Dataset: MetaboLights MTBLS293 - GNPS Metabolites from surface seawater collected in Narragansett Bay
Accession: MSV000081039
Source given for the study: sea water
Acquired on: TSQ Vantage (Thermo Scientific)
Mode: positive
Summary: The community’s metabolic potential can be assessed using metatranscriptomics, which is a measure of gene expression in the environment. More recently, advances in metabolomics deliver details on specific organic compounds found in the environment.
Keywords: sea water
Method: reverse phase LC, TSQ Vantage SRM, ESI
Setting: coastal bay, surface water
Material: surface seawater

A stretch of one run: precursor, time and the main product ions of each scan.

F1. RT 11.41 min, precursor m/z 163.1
picco 88.9 int. 324; picco 89.8 int. 314; picco 101.0 int. 33; picco 102.0 int. 105; picco 107.0 int. 877; picco 107.9 int. 999; picco 146.1 int. 54.

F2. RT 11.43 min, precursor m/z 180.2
picco 99.0 int. 21; picco 107.1 int. 33; picco 121.2 int. 37; picco 135.0 int. 33; picco 139.1 int. 60; picco 139.8 int. 470; picco 145.0 int. 32; picco 149.0 int. 539; picco 160.2 int. 58; picco 163.0 int. 999; picco 164.1 int. 607; picco 168.9 int. 32; picco 171.4 int. 25; picco 172.0 int. 21.

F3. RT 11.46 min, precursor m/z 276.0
picco 190.0 int. 160; picco 195.0 int. 80; picco 196.6 int. 47; picco 201.1 int. 149; picco 214.3 int. 67; picco 216.3 int. 30; picco 222.4 int. 73; picco 227.3 int. 30; picco 228.1 int. 33; picco 230.0 int. 213; picco 231.0 int. 38; picco 233.1 int. 52; picco 234.9 int. 999; picco 240.3 int. 65; picco 255.6 int. 92; picco 257.2 int. 54; picco 258.2 int. 166; picco 259.1 int. 187.

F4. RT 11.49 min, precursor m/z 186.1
picco 84.9 int. 51; picco 95.1 int. 132; picco 97.3 int. 34; picco 126.0 int. 47; picco 130.1 int. 412; picco 141.0 int. 560; picco 143.9 int. 88; picco 144.9 int. 352; picco 150.0 int. 74; picco 151.3 int. 33; picco 154.3 int. 32; picco 156.1 int. 53; picco 158.0 int. 93; picco 165.0 int. 59; picco 165.5 int. 180; picco 168.2 int. 242; picco 169.1 int. 493; picco 186.1 int. 999.

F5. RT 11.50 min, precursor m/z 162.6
picco 88.9 int. 241; picco 105.1 int. 39; picco 106.9 int. 999; picco 118.9 int. 46; picco 119.8 int. 167; picco 120.9 int. 50; picco 121.9 int. 84; picco 133.1 int. 241; picco 134.1 int. 137; picco 135.1 int. 116; picco 139.9 int. 22; picco 141.2 int. 130; picco 144.1 int. 355; picco 144.9 int. 107; picco 146.2 int. 35.

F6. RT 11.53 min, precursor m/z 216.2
picco 121.1 int. 69; picco 130.0 int. 31; picco 134.0 int. 29; picco 135.1 int. 42; picco 156.3 int. 33; picco 160.2 int. 88; picco 169.5 int. 68; picco 170.1 int. 33; picco 171.1 int. 52; picco 174.7 int. 463; picco 195.2 int. 36; picco 198.0 int. 999; picco 199.0 int. 212; picco 215.9 int. 231.

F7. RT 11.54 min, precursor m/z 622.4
picco 221.1 int. 169; picco 265.0 int. 105; picco 378.3 int. 55; picco 406.9 int. 44; picco 413.5 int. 37; picco 429.5 int. 69; picco 455.1 int. 97; picco 460.3 int. 71; picco 486.3 int. 43; picco 521.1 int. 39; picco 529.3 int. 55; picco 536.5 int. 49; picco 545.2 int. 77; picco 567.9 int. 75; picco 578.2 int. 58; picco 604.4 int. 48; picco 605.3 int. 999; picco 613.6 int. 76.

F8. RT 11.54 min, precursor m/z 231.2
picco 80.8 int. 69; picco 84.9 int. 67; picco 135.1 int. 73; picco 145.2 int. 99; picco 159.9 int. 35; picco 171.2 int. 142; picco 185.0 int. 38; picco 186.2 int. 999; picco 188.2 int. 29; picco 188.8 int. 28; picco 189.4 int. 73; picco 195.0 int. 175; picco 210.1 int. 172; picco 211.0 int. 174; picco 213.2 int. 671; picco 213.9 int. 27; picco 216.2 int. 65; picco 231.1 int. 351.

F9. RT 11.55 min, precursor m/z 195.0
picco 57.9 int. 43; picco 89.0 int. 50; picco 106.9 int. 24; picco 133.1 int. 94; picco 135.0 int. 190; picco 135.9 int. 26; picco 138.0 int. 58; picco 153.0 int. 32; picco 153.9 int. 999; picco 166.1 int. 40; picco 177.0 int. 119; picco 195.0 int. 58.

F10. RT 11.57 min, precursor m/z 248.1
picco 171.0 int. 392; picco 202.0 int. 68; picco 203.1 int. 24; picco 203.8 int. 20; picco 206.9 int. 24; picco 215.7 int. 23; picco 227.1 int. 27; picco 230.0 int. 148; picco 230.8 int. 999; picco 235.9 int. 31; picco 248.3 int. 48.

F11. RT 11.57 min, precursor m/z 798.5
picco 261.0 int. 45; picco 265.1 int. 143; picco 397.2 int. 43; picco 427.1 int. 75; picco 429.5 int. 154; picco 438.1 int. 200; picco 499.2 int. 44; picco 529.4 int. 151; picco 580.3 int. 126; picco 649.1 int. 228; picco 733.9 int. 69; picco 735.3 int. 56; picco 762.4 int. 74; picco 766.2 int. 69; picco 775.9 int. 299; picco 781.2 int. 999; picco 781.8 int. 32; picco 798.5 int. 797.

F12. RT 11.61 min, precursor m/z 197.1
picco 107.0 int. 38; picco 133.1 int. 21; picco 135.0 int. 582; picco 161.0 int. 123; picco 179.1 int. 999.
